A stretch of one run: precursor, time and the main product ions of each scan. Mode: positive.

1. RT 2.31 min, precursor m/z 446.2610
mz <- c(446.2611, 430.2335, 429.2310, 412.2323, 395.2274, 368.2225, 346.0224, 341.1696, 309.2033, 265.1449, 247.1331, 209.0264, 195.0961, 133.0794)
intensity <- c(100, 17, 92, 21, 12, 17, 18, 15, 14, 17, 18, 14, 14, 17)

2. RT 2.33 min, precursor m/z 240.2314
mz <- c(240.2307, 225.0532, 223.2043, 223.1436, 207.0664, 195.1196, 180.1344, 179.1065, 163.0771, 153.1324, 137.0608, 130.0938, 99.1180, 95.0838)
intensity <- c(100, 15, 12, 25, 20, 14, 18, 11, 20, 19, 19, 13, 15, 11)

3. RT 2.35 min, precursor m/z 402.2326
mz <- c(402.2360, 386.2142, 385.2062, 367.2005, 342.1845, 339.2032, 337.2522, 279.1510, 269.1542, 235.1139, 177.1076, 147.0673, 133.0854, 103.0410)
intensity <- c(58, 41, 100, 36, 10, 16, 12, 12, 10, 13, 15, 25, 16, 48)

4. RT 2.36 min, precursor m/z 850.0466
mz <- c(850.0536, 809.9869, 809.0283, 808.0012, 675.9656, 655.9836, 574.0052, 543.9584, 451.9475, 431.9476, 391.9447, 359.9463, 319.9320, 243.1277)
intensity <- c(45, 5, 17, 100, 11, 10, 5, 9, 11, 5, 7, 12, 5, 5)

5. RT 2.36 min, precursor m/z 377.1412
mz <- c(377.1389, 375.2877, 375.0261, 355.0507, 325.1707, 322.2051, 319.1307, 266.1347, 261.1345, 254.1150, 252.1633, 238.0607, 179.1077, 99.0807)
intensity <- c(100, 6, 7, 5, 5, 9, 21, 5, 6, 4, 5, 6, 5, 6)

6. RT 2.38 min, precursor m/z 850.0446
mz <- c(850.0565, 810.0313, 808.9996, 808.0004, 675.9857, 605.2086, 583.9988, 496.9450, 441.9921, 383.1928, 359.9411, 266.0094, 236.9729, 228.9080)
intensity <- c(23, 7, 16, 100, 10, 6, 8, 6, 5, 6, 8, 5, 5, 9)

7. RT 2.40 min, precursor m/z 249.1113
mz <- c(249.1104, 234.0985, 231.0999, 231.0731, 188.0797, 187.0725, 177.0902, 172.0546, 170.9977, 163.0851, 159.0806, 107.0692, 98.9777, 95.0834)
intensity <- c(100, 15, 9, 10, 16, 16, 10, 13, 12, 16, 25, 14, 13, 10)

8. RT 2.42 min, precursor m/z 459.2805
mz <- c(459.2771, 415.2523, 371.2263, 327.1873, 263.1215, 245.1156, 221.1354, 203.0687, 185.0950, 177.1133, 175.0973, 173.0939, 149.0586, 133.0876)
intensity <- c(100, 6, 9, 7, 10, 8, 18, 5, 5, 14, 6, 9, 8, 28)

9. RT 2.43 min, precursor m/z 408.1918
mz <- c(408.1882, 363.1595, 350.1867, 349.1813, 319.1358, 283.1259, 275.1043, 249.1468, 247.0488, 209.1475, 183.0316, 136.0478, 127.0747, 113.1325)
intensity <- c(100, 13, 8, 48, 8, 9, 9, 8, 7, 12, 9, 10, 8, 12)

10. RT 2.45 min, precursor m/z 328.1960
mz <- c(326.0184, 311.1674, 293.1635, 283.1736, 255.1362, 233.1158, 233.0801, 223.1336, 216.0936, 190.1374, 177.1160, 175.0377, 173.1039, 149.0962)
intensity <- c(34, 100, 26, 83, 18, 21, 31, 17, 29, 20, 19, 37, 21, 35)

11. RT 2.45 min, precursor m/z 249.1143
mz <- c(249.1148, 245.1113, 230.1209, 204.0830, 199.0679, 191.0718, 184.0712, 182.9933, 178.0610, 161.0969, 161.0547, 153.0891, 153.0282, 152.0649)
intensity <- c(100, 21, 15, 7, 13, 8, 16, 8, 11, 10, 11, 8, 11, 10)

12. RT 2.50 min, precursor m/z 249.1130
mz <- c(249.1104, 233.0445, 222.0562, 213.1192, 205.0878, 189.0918, 187.0795, 175.0695, 173.0569, 171.0392, 161.1311, 159.0768, 158.0721, 155.0678)
intensity <- c(100, 9, 8, 7, 19, 10, 10, 11, 10, 11, 9, 11, 12, 12)

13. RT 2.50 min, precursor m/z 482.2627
mz <- c(482.2652, 463.2469, 381.1188, 326.2095, 310.0772, 297.1088, 258.1090, 244.0896, 189.0142, 177.0583, 174.0656, 137.0613, 117.0412, 107.0477)
intensity <- c(100, 4, 3, 4, 3, 4, 3, 3, 3, 4, 3, 7, 4, 3)

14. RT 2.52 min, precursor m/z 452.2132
mz <- c(435.2125, 393.2032, 357.2218, 348.1368, 337.1091, 319.1232, 291.0854, 283.0985, 267.1633, 265.1842, 252.0966, 227.0823, 191.0356, 141.0586)
intensity <- c(19, 100, 21, 19, 19, 23, 22, 24, 43, 25, 28, 22, 20, 22)

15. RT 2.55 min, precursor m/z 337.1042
mz <- c(337.1041, 321.2191, 319.2873, 291.1739, 279.1489, 249.1183, 247.0206, 244.0823, 242.0852, 220.0755, 182.1197)
intensity <- c(100, 11, 8, 8, 12, 15, 11, 10, 17, 11, 11)

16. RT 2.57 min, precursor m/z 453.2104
mz <- c(453.2121, 451.2147, 433.1046, 419.1816, 402.1422, 394.2105, 393.2142, 335.1805, 313.2059, 283.1502, 275.1036, 227.0893, 193.0470, 187.0243)
intensity <- c(39, 100, 1, 2, 1, 2, 6, 2, 1, 1, 1, 1, 1, 1)

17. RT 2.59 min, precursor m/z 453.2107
mz <- c(453.2152, 451.2141, 394.2122, 393.2121)
intensity <- c(11, 100, 2, 9)

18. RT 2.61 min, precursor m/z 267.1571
mz <- c(267.1561, 251.1225, 250.1126, 249.1552, 249.1100, 231.1223, 227.9480, 191.1813, 187.0763, 161.1036, 157.0170, 149.0659, 145.0603, 133.0646)
intensity <- c(100, 4, 16, 8, 61, 8, 4, 4, 5, 6, 5, 4, 4, 4)

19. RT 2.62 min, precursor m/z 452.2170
mz <- c(452.2177, 450.2774, 434.2564, 433.2196, 394.1996, 393.2125, 379.1240, 368.9449, 307.1410, 283.1781, 275.0701, 229.1391, 169.0854, 95.0858)
intensity <- c(100, 8, 19, 11, 19, 71, 8, 8, 10, 8, 9, 10, 12, 10)

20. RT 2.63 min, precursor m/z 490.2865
mz <- c(490.2865, 474.2701, 473.2622, 456.2492, 455.2675, 279.1476, 191.0985, 177.1126, 163.0840, 147.0689, 133.0826, 119.0682, 103.0379, 87.0460)
intensity <- c(100, 14, 75, 8, 7, 8, 10, 7, 6, 9, 8, 8, 23, 6)

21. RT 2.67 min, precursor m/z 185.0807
mz <- c(185.0798, 171.0648, 170.0558, 169.0448, 163.1109, 162.9709, 160.9899, 155.0356, 153.0517, 110.0350)
intensity <- c(100, 13, 98, 11, 3, 10, 9, 14, 29, 7)

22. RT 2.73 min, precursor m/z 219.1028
mz <- c(219.1048, 211.0966, 201.0949, 195.0714, 190.0977, 189.0908, 186.0656, 174.0654, 170.0738, 162.1409, 159.0876, 146.0683, 137.0599, 123.0856)
intensity <- c(100, 8, 29, 10, 8, 48, 8, 7, 7, 9, 14, 10, 9, 8)

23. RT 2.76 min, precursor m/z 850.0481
mz <- c(850.0491, 809.0071, 808.0023, 695.9919, 675.9816, 655.9771, 639.7511, 583.9778, 563.9820, 471.9587, 431.9480, 360.9420, 297.9315, 237.9408)
intensity <- c(65, 37, 100, 7, 22, 10, 7, 9, 13, 8, 9, 7, 9, 7)

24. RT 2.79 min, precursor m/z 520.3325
mz <- c(520.3296, 518.2811, 517.2838, 505.3076, 504.3071, 503.3033, 327.1981, 309.1899, 283.1726, 265.1604, 221.1368, 177.1111, 133.0854, 89.0600)
intensity <- c(100, 2, 3, 1, 14, 60, 2, 2, 2, 2, 3, 8, 13, 4)

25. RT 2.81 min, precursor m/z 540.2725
mz <- c(540.2700, 538.2325, 482.2650, 481.2626, 442.4914, 389.1766, 331.1303, 325.0848, 313.1351, 309.9880, 287.1422, 219.0933, 197.0880, 181.0493)
intensity <- c(100, 3, 11, 54, 3, 3, 3, 3, 3, 3, 4, 3, 4, 6)

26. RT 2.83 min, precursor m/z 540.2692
mz <- c(540.2631, 391.2217, 341.1339, 331.1513, 313.1401, 295.1600, 295.1193, 249.1069, 237.1081, 219.0960, 197.0758, 181.0483, 167.0337, 101.0584)
intensity <- c(43, 12, 12, 14, 14, 14, 11, 12, 17, 13, 17, 100, 14, 13)

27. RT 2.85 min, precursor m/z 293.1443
mz <- c(293.1467, 271.1270, 258.9935, 251.0848, 233.0689, 229.8879, 207.0548, 189.0429, 177.1121, 135.0679, 133.0862, 129.0531, 107.0863, 85.0260)
intensity <- c(100, 34, 17, 21, 50, 19, 19, 38, 17, 19, 27, 21, 24, 20)

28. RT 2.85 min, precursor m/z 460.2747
mz <- c(460.2722, 458.2698, 444.2491, 443.2482, 415.2504, 265.1545, 221.1376, 186.1310, 182.0511, 181.0508, 178.1113, 177.1104, 175.1010, 133.0888)
intensity <- c(100, 9, 20, 84, 34, 11, 15, 8, 10, 25, 9, 8, 8, 25)

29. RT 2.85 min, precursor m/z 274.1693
mz <- c(265.1706, 243.0898, 241.2339, 239.1462, 221.1388, 214.1818, 177.1110, 175.0948, 135.0865, 133.0873, 97.0975, 95.0509, 89.0592, 87.0477)
intensity <- c(12, 10, 11, 11, 15, 18, 57, 13, 9, 100, 14, 10, 68, 10)

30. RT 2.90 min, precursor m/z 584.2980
mz <- c(584.2965, 527.2880, 526.2899, 525.2886, 345.1350, 329.0872, 288.1503, 283.1492, 267.1254, 259.1697, 233.1576, 223.0304, 181.0475, 165.9394)
intensity <- c(100, 6, 7, 42, 6, 6, 7, 12, 5, 6, 5, 9, 9, 7)

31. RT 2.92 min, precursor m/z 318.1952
mz <- c(283.0771, 277.0990, 265.1477, 221.1376, 219.0981, 203.1052, 193.0664, 183.1027, 181.1355, 177.1259, 147.1312, 133.0847, 89.0584, 87.0452)
intensity <- c(20, 25, 30, 45, 21, 19, 23, 23, 19, 25, 20, 100, 99, 38)

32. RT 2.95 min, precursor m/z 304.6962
mz <- c(289.1634, 267.1916, 259.0190, 239.1505, 235.1202, 221.1385, 195.1230, 177.1094, 155.0966, 133.0875, 123.0826, 103.0435, 102.0685, 89.0601)
intensity <- c(26, 31, 26, 40, 22, 29, 22, 66, 22, 75, 32, 20, 21, 100)

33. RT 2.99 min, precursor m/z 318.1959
mz <- c(283.1743, 222.1428, 221.1378, 208.1431, 177.1131, 155.0992, 133.0858, 131.0709, 124.0794, 113.0617, 103.0355, 102.0690, 90.0644, 89.0600)
intensity <- c(3, 5, 13, 4, 64, 4, 100, 7, 6, 4, 3, 4, 6, 67)

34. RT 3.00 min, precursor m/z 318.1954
mz <- c(283.1771, 265.1634, 241.1443, 237.1252, 221.1389, 199.1260, 177.1122, 164.1028, 157.0992, 134.0898, 133.0855, 131.0698, 90.0629, 89.0602)
intensity <- c(6, 5, 6, 5, 9, 6, 61, 3, 3, 7, 100, 3, 6, 57)

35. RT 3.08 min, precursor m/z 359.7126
mz <- c(351.1996, 331.1799, 301.1550, 265.1640, 227.1744, 221.1373, 205.1057, 177.1136, 164.0798, 163.0767, 134.0901, 133.0869, 107.0873, 89.0576)
intensity <- c(31, 22, 27, 31, 40, 47, 26, 81, 23, 94, 23, 100, 25, 54)

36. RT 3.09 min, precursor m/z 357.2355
mz <- c(341.2093, 323.1777, 321.1692, 265.1622, 227.1830, 217.1072, 199.1833, 188.1083, 177.1147, 163.1028, 133.0920, 103.0447, 89.0613, 80.0553)
intensity <- c(18, 17, 15, 15, 23, 15, 17, 15, 50, 16, 15, 16, 100, 20)

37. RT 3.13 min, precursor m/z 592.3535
mz <- c(592.3506, 575.3243, 441.1181, 416.2546, 397.2460, 337.0937, 309.0698, 265.1378, 239.1468, 213.0506, 205.0980, 192.0772, 167.1090, 133.0855)
intensity <- c(100, 31, 7, 8, 7, 7, 8, 8, 8, 7, 10, 7, 8, 17)

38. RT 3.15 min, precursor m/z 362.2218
mz <- c(362.2216, 326.2298, 283.1683, 279.0990, 233.1637, 221.1261, 202.1073, 177.1100, 167.0682, 163.0764, 133.0883, 131.0694, 122.0716, 89.0626)
intensity <- c(24, 83, 36, 25, 28, 28, 24, 89, 27, 35, 60, 46, 23, 100)

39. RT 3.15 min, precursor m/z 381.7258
mz <- c(373.7083, 373.2362, 363.2051, 347.1109, 331.1738, 323.1498, 221.1355, 220.1757, 212.0363, 174.0888, 165.0939, 133.0853, 103.0773, 89.0601)
intensity <- c(20, 22, 15, 17, 17, 23, 33, 20, 17, 15, 16, 100, 57, 57)

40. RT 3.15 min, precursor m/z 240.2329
mz <- c(240.2292, 222.1207, 205.1957, 193.1558, 181.1255, 163.0739, 162.0990, 133.0997)
intensity <- c(100, 9, 11, 7, 15, 13, 11, 12)

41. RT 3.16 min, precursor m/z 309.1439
mz <- c(309.1436, 307.1504, 293.1847, 293.1531, 292.1354, 291.1310, 273.1265, 268.0372, 211.0764, 135.1149, 126.0658, 123.1190, 111.0799, 89.0586)
intensity <- c(100, 9, 2, 2, 8, 66, 5, 2, 2, 3, 3, 2, 2, 2)

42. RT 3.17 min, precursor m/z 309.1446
mz <- c(309.1440, 307.1533, 292.1332, 291.1931, 291.1322, 273.1194, 264.1465, 262.1254, 261.1091, 203.1776, 193.0863, 153.0935, 121.0407, 117.0906)
intensity <- c(100, 4, 11, 2, 42, 2, 1, 1, 1, 1, 2, 1, 2, 1)

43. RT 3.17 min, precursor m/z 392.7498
mz <- c(391.2062, 384.2339, 372.2319, 279.0519, 239.1537, 234.1449, 221.1397, 177.1124, 137.0576, 134.0897, 133.0862, 107.0720, 103.0418, 89.0614)
intensity <- c(10, 8, 7, 6, 12, 6, 16, 57, 9, 12, 100, 6, 11, 39)

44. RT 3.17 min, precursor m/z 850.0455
mz <- c(850.0579, 848.4595, 847.4480, 809.0016, 807.9992, 675.9794, 583.9699, 563.9791, 563.9542, 523.9502, 445.2892, 331.1051, 231.1368, 228.9332)
intensity <- c(34, 9, 13, 19, 100, 17, 7, 8, 7, 10, 5, 7, 8, 6)

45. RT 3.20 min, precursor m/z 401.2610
mz <- c(399.2477, 371.2321, 362.2302, 299.0252, 221.1490, 185.0796, 177.1138, 148.1037, 146.1008, 133.0860, 122.0358, 103.0446, 89.0611, 87.0513)
intensity <- c(15, 16, 16, 15, 22, 21, 65, 18, 16, 100, 15, 19, 53, 15)

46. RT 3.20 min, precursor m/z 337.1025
mz <- c(337.1046, 335.1827, 335.1407, 331.2068, 319.1524, 283.1858, 229.0732, 209.1144, 207.1332, 201.1125, 182.1227, 177.1072, 176.1101, 137.0631)
intensity <- c(100, 52, 7, 8, 7, 12, 8, 11, 13, 12, 12, 12, 8, 19)

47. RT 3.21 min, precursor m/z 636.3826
mz <- c(636.3790, 619.3643, 379.2262, 331.1670, 279.1324, 277.1119, 267.1673, 205.1323, 167.1033, 161.0801, 147.0843, 137.0951, 133.0865, 115.0708)
intensity <- c(100, 19, 9, 6, 10, 8, 6, 8, 6, 9, 8, 6, 10, 6)

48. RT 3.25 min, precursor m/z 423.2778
mz <- c(411.2142, 327.1985, 314.2179, 287.1498, 235.1290, 221.1410, 206.0983, 177.1134, 166.0893, 133.0842, 131.0681, 103.0405, 90.0606, 89.0597)
intensity <- c(11, 11, 12, 13, 12, 16, 12, 57, 13, 100, 14, 34, 15, 64)

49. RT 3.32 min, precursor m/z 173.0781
mz <- c(173.0796, 158.0725, 155.1070, 150.0103, 149.9505, 116.9650)
intensity <- c(100, 12, 9, 12, 11, 10)

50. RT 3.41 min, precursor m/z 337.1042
mz <- c(337.1012, 335.2634, 335.1792, 318.2096, 263.0305, 257.1878, 177.1227, 162.0631, 153.0900, 137.0546, 123.0826, 95.0898, 93.0719, 87.0480)
intensity <- c(100, 17, 74, 14, 10, 14, 16, 21, 12, 18, 25, 21, 21, 14)

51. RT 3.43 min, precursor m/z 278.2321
mz <- c(278.2316, 262.2330, 261.2531, 261.2187, 261.1538, 238.0989, 232.1686, 223.0819, 198.1344, 187.1915, 186.1859, 109.0615, 107.0683, 95.0834)
intensity <- c(100, 7, 6, 7, 5, 11, 36, 6, 6, 7, 21, 8, 11, 5)

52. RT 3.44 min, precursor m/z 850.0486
mz <- c(850.0460, 809.0091, 808.0020, 675.9796, 563.9747, 543.9590, 451.9485, 431.9468, 405.1548, 320.9175, 299.9234, 249.1705, 158.1054, 101.0666)
intensity <- c(39, 16, 100, 21, 6, 6, 8, 9, 6, 7, 7, 5, 5, 5)

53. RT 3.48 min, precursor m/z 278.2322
mz <- c(278.2302, 262.2404, 234.0749, 232.1668, 224.1010, 217.1416, 201.0991, 186.1843, 177.1308, 167.0342, 166.0829, 149.0237, 109.1023, 99.0112)
intensity <- c(100, 7, 6, 5, 5, 5, 5, 22, 5, 4, 5, 17, 7, 7)

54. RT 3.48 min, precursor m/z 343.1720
mz <- c(343.1724, 341.2733, 326.0222, 325.1063, 311.1233, 275.2089, 273.2278, 265.1795, 205.0543, 196.9050, 187.1016, 164.0797, 163.0798, 100.0870)
intensity <- c(100, 7, 4, 4, 5, 6, 5, 5, 5, 5, 6, 8, 18, 5)

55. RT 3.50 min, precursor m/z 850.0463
mz <- c(850.0453, 810.0136, 809.0070, 807.9948, 676.9896, 675.9752, 543.9655, 431.9464, 419.2392, 299.9272, 241.1554, 193.1031, 135.0815, 95.0485)
intensity <- c(25, 11, 30, 100, 9, 20, 10, 9, 8, 9, 11, 7, 7, 10)

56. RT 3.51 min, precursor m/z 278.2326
mz <- c(278.2310, 261.1173, 251.0824, 244.1608, 243.1707, 236.1479, 205.1007, 186.1846, 181.1176, 174.0462, 173.0399, 149.0255, 107.0850, 95.0848)
intensity <- c(100, 10, 16, 17, 10, 18, 17, 12, 9, 17, 20, 15, 11, 14)

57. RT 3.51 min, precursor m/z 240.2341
mz <- c(240.2320, 238.1416, 223.2049, 223.1654, 205.1965, 195.1430, 164.0735, 163.0753, 123.0785, 96.0878, 79.0529)
intensity <- c(100, 11, 11, 8, 2, 13, 8, 15, 11, 13, 14)

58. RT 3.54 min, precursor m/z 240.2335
mz <- c(229.9984, 227.0551, 223.0470, 221.1587, 221.1247, 205.1955, 201.1781, 135.1152, 111.9856)
intensity <- c(41, 56, 44, 62, 75, 100, 54, 53, 49)

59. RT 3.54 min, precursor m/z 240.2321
mz <- c(240.2296, 221.1205, 195.1192, 183.1702, 176.1599, 163.0759, 105.0361, 99.1155, 95.0877, 93.0721)
intensity <- c(100, 13, 8, 11, 15, 21, 17, 16, 11, 13)

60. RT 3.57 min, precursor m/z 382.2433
mz <- c(366.2196, 365.2162, 347.1967, 284.1793, 267.1602, 259.1458, 249.1676, 231.1374, 216.1302, 215.1287, 143.0354, 133.1011, 133.0853, 99.0493)
intensity <- c(30, 49, 17, 14, 12, 22, 15, 13, 42, 100, 13, 18, 17, 13)

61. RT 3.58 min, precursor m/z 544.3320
mz <- c(544.3286, 529.3087, 527.3023, 424.9810, 245.1378, 235.0885, 228.9124, 201.1115, 179.1400, 177.1112, 175.0993, 167.1073, 155.1040, 125.0942)
intensity <- c(58, 22, 39, 22, 40, 33, 20, 100, 19, 58, 47, 25, 34, 21)

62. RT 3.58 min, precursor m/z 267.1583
mz <- c(249.1049, 236.1426, 229.1806, 221.2720, 191.1780, 175.0849, 174.0720, 173.1301, 155.1464, 151.0777, 113.1297, 111.1184, 109.0287, 95.0850)
intensity <- c(100, 66, 44, 50, 45, 45, 44, 70, 41, 41, 46, 46, 63, 52)

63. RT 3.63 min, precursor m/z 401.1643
mz <- c(399.1393, 383.1509, 367.2113, 349.2016, 331.1174, 315.0778, 275.0699, 248.0882, 215.0708, 205.0913, 195.0727, 167.0702, 165.1369, 150.9855)
intensity <- c(60, 100, 68, 69, 56, 41, 63, 50, 51, 57, 44, 60, 40, 51)

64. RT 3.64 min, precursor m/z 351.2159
mz <- c(351.2143, 349.1892, 322.2436, 315.1850, 257.1558, 243.1788, 211.1346, 206.0962, 203.1426, 186.1159, 180.1091, 175.0363, 146.1046, 140.0822)
intensity <- c(100, 34, 13, 10, 9, 9, 14, 16, 12, 10, 11, 10, 15, 11)

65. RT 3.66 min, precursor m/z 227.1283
mz <- c(227.1261, 209.1944, 209.1553, 191.1825, 181.1208, 174.1313, 168.0799, 163.1107, 149.0656, 145.1005, 135.1149, 127.1111, 125.0932, 111.0454)
intensity <- c(100, 7, 21, 7, 18, 7, 16, 15, 6, 9, 9, 9, 20, 6)

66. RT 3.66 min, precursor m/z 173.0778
mz <- c(173.0794, 146.0668, 109.1007, 83.0855)
intensity <- c(100, 8, 10, 12)

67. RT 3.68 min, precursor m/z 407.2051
mz <- c(405.1789, 391.2364, 390.2463, 275.1234, 253.1389, 251.1282, 249.1225, 215.1290, 212.1088, 195.1129, 183.0634, 165.0464, 163.1049, 147.1141)
intensity <- c(20, 20, 23, 24, 20, 100, 21, 32, 26, 20, 21, 28, 20, 24)

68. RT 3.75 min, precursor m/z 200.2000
mz <- c(200.1985, 198.1828, 191.1875, 184.1044, 183.1058, 167.0710, 153.0904, 130.1207, 125.0917, 97.1012)
intensity <- c(100, 38, 6, 22, 27, 28, 19, 18, 24, 22)

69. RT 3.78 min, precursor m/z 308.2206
mz <- c(308.2185, 303.0571, 290.2718, 290.2108, 277.2169, 228.1278, 222.1852, 211.1646, 209.1513, 209.1167, 182.1263, 165.1271, 117.0929, 115.1089)
intensity <- c(100, 6, 8, 29, 6, 11, 7, 5, 11, 7, 9, 9, 6, 6)

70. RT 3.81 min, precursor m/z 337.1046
mz <- c(337.1018, 335.2161, 335.1809, 321.1607, 277.2070, 255.1637, 244.1451, 235.1000, 229.1413, 221.1169, 175.1369, 142.1697, 135.0672, 103.0725)
intensity <- c(100, 11, 30, 9, 6, 6, 7, 8, 11, 6, 9, 7, 12, 8)

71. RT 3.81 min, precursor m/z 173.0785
mz <- c(173.0809, 130.0877)
intensity <- c(100, 17)

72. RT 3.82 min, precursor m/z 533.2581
mz <- c(533.2568, 531.2664, 475.2487, 289.1614, 283.1797, 265.1598, 222.1403, 221.1388, 191.1041, 177.1113, 175.0965, 133.0840, 103.0798, 89.0572)
intensity <- c(100, 10, 18, 10, 13, 13, 9, 24, 9, 73, 10, 54, 10, 30)

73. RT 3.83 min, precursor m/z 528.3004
mz <- c(528.2932, 511.2813, 495.2968, 401.1224, 347.1810, 289.0984, 215.1284, 197.1167, 177.1098, 161.0573, 133.0854, 97.0997, 89.0582, 87.0459)
intensity <- c(52, 29, 31, 28, 29, 27, 100, 39, 65, 27, 81, 27, 31, 40)

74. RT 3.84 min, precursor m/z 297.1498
mz <- c(297.1532, 279.2295, 279.1552, 261.1410, 258.2494, 257.2601, 239.1500, 237.0893, 205.0833, 195.0811, 173.1475, 169.0963, 155.1062, 125.0610)
intensity <- c(100, 16, 57, 16, 16, 35, 20, 51, 22, 20, 20, 23, 26, 16)

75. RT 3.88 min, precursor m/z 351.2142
mz <- c(351.2140, 349.1906, 333.2539, 306.1807, 209.1155, 208.1388, 197.1556, 193.1201, 183.1021, 166.0947, 165.1282, 151.1160, 149.0951, 87.0457)
intensity <- c(100, 14, 5, 6, 5, 5, 6, 6, 5, 5, 7, 5, 7, 6)

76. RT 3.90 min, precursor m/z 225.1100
mz <- c(225.1075, 212.1142, 209.1935, 209.1524, 207.0971, 182.1129, 173.0780, 163.1005, 149.0925, 137.1310, 99.0437)
intensity <- c(100, 11, 12, 9, 9, 11, 12, 12, 13, 7, 12)

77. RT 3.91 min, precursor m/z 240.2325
mz <- c(240.2300, 223.1718, 223.1353, 221.1530, 201.1895, 200.2078, 183.1053, 165.1682, 163.0809, 137.0550, 115.1124, 109.1027)
intensity <- c(100, 37, 21, 11, 19, 17, 16, 18, 23, 14, 15, 13)

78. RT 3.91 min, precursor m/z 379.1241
mz <- c(363.3026, 342.1760, 305.2142, 267.1047, 236.1409, 214.1540, 209.1313, 205.1200, 185.1124, 184.0752, 173.0779, 162.0655, 161.0952, 145.1225)
intensity <- c(41, 53, 41, 46, 50, 61, 100, 62, 50, 87, 49, 48, 87, 80)

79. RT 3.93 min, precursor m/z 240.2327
mz <- c(240.2353, 224.1796, 223.1298, 221.1581, 211.0586, 209.1953, 205.1921, 196.1169, 163.0751, 153.1245, 137.0963, 97.1008, 95.0840, 85.0658)
intensity <- c(100, 24, 25, 20, 19, 14, 17, 16, 47, 18, 15, 23, 14, 16)

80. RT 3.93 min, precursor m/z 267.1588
mz <- c(267.1566, 235.1931, 226.0184, 225.1204, 223.1992, 209.1180, 193.1202, 109.1011, 107.0842, 107.0492, 93.0690)
intensity <- c(100, 12, 4, 5, 18, 19, 8, 12, 3, 16, 20)

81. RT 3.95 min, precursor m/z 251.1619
mz <- c(251.1623, 233.1257, 189.0921, 133.1012, 113.0602)
intensity <- c(100, 9, 7, 14, 2)

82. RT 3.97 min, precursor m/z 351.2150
mz <- c(351.2126, 349.2083, 304.1877, 283.1477, 243.0849, 237.1576, 234.1173, 213.1525, 213.0754, 212.1422, 210.1556, 209.1176, 181.0952, 150.1270)
intensity <- c(100, 23, 10, 10, 9, 14, 11, 10, 12, 10, 11, 10, 13, 12)

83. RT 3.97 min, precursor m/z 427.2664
mz <- c(427.2650, 377.2516, 375.2141, 312.1782, 297.1280, 275.1324, 231.1316, 169.0929, 150.0592, 147.0530, 145.1090, 125.0606, 101.0564, 99.0435)
intensity <- c(100, 12, 10, 9, 15, 17, 10, 10, 12, 11, 11, 12, 10, 20)

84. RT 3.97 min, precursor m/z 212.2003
mz <- c(212.1997, 195.1210, 195.1034, 175.1460, 171.0978, 165.0865, 155.1439, 149.0650, 93.0748)
intensity <- c(100, 6, 5, 8, 7, 6, 10, 18, 9)

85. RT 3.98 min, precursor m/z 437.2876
mz <- c(437.2881, 435.2699, 303.2009, 279.1559, 253.1235, 233.1110, 231.1839, 203.0705, 189.0829, 177.1097, 171.0992, 147.0736, 141.0950, 93.0698)
intensity <- c(100, 26, 7, 8, 8, 7, 8, 7, 7, 8, 7, 6, 11, 10)

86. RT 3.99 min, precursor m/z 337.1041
mz <- c(337.0997, 335.2116, 319.1347, 311.1845, 289.1380, 280.2398, 279.2544, 279.2250, 259.1562, 256.7517, 234.1734, 197.1315, 175.1059, 160.9924)
intensity <- c(100, 18, 12, 11, 11, 16, 17, 12, 13, 11, 11, 12, 12, 10)

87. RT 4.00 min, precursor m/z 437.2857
mz <- c(437.2829, 435.2678, 435.1863, 400.1358, 377.1990, 265.1745, 227.1292, 199.1343, 179.1069, 177.1080, 161.1315, 137.0860, 123.0872, 121.1003)
intensity <- c(66, 100, 16, 15, 25, 17, 20, 15, 14, 13, 25, 15, 18, 17)

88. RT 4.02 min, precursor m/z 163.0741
mz <- c(163.0769, 105.0329)
intensity <- c(100, 42)

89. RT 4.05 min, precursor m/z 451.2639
mz <- c(451.2683, 449.2119, 393.2309, 329.1669, 322.1265, 309.1721, 299.1244, 275.1474, 246.1453, 243.1848, 226.1782, 177.1150, 141.0885, 125.0967)
intensity <- c(100, 23, 41, 10, 11, 10, 12, 17, 10, 20, 10, 14, 15, 12)

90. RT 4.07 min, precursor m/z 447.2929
mz <- c(447.2887, 413.2162, 412.2758, 411.2646, 331.1869, 311.2320, 245.1427, 243.1148, 237.0774, 233.1027, 227.1334, 215.1245, 133.0851, 109.1039)
intensity <- c(100, 21, 21, 52, 20, 15, 29, 32, 15, 13, 21, 29, 16, 14)

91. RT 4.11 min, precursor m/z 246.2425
mz <- c(246.2411, 243.2304, 229.2353, 201.1264, 193.1972, 181.0045, 124.1629, 122.1035, 117.0580)
intensity <- c(100, 4, 4, 6, 8, 6, 4, 5, 6)

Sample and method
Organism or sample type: Homo sapiens
MS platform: maXis
Preparation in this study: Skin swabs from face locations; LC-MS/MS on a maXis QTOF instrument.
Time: day 1, 24 hours after first use
Treatment: Colgate facial cleanser
Material: facial skin swab
Data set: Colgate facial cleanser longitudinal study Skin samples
